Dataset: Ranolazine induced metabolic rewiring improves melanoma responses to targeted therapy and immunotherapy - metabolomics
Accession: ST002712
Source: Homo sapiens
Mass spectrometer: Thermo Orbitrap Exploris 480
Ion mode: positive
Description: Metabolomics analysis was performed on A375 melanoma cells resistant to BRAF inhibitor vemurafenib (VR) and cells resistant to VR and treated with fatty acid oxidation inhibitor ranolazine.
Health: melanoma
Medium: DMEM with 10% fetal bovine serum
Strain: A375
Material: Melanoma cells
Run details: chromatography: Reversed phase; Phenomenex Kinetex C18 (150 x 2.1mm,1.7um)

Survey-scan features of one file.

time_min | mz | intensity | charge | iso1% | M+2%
0.86 | 126.972 | 8.6e4 | - | - | -
0.86 | 444.032 | 4.4e4 | - | - | -
0.86 | 159.028 | 4.1e4 | - | - | -
0.86 | 137.046 | 9.2e4 | - | - | -
0.86 | 128.951 | 4.6e4 | - | - | -
0.87 | 214.003 | 5.5e4 | - | - | -
0.87 | 88.023 | 4.3e4 | - | - | -
0.87 | 198.037 | 4.0e4 | - | - | -
0.89 | 86.097 | 7.6e5 | 1 | 4 | -
0.89 | 91.028 | 1.4e5 | - | - | -
0.89 | 126.987 | 3.9e4 | - | - | -
0.90 | 90.008 | 1.1e5 | - | - | -
0.90 | 519.139 | 8.6e4 | 1 | 32 | -
0.90 | 219.134 | 3.9e4 | - | - | -
0.90 | 142.966 | 5.0e4 | - | - | -
0.91 | 227.410 | 7.8e4 | - | - | -
0.91 | 194.115 | 3.1e5 | - | - | -
0.92 | 99.014 | 8.6e4 | - | - | -
0.92 | 185.115 | 4.1e4 | - | - | -
0.92 | 165.055 | 1.4e5 | - | - | -
0.92 | 168.013 | 9.3e4 | - | - | -
0.92 | 111.522 | 5.0e4 | - | - | -
0.93 | 268.104 | 8.2e5 | 1 | 12 | -
0.93 | 182.081 | 7.6e5 | 1 | 10 | -
0.94 | 370.355 | 4.7e4 | - | - | -
0.94 | 88.023 | 4.0e4 | - | - | -
0.95 | 157.086 | 5.4e4 | - | - | -
0.95 | 322.077 | 4.3e4 | - | - | -
0.96 | 194.116 | 3.5e5 | - | - | -
0.96 | 90.008 | 9.0e4 | - | - | -
0.97 | 88.023 | 4.4e4 | - | - | -
0.97 | 99.014 | 1.0e5 | - | - | -
0.98 | 283.263 | 3.1e5 | - | - | -
0.98 | 267.268 | 6.7e4 | - | - | -
0.99 | 98.060 | 5.8e4 | - | - | -
1.00 | 284.099 | 7.8e4 | - | - | -
1.00 | 90.008 | 1.1e5 | - | - | -
1.00 | 314.277 | 4.6e4 | - | - | -
1.01 | 331.284 | 4.7e5 | - | - | -
1.02 | 160.133 | 8.4e4 | - | - | -
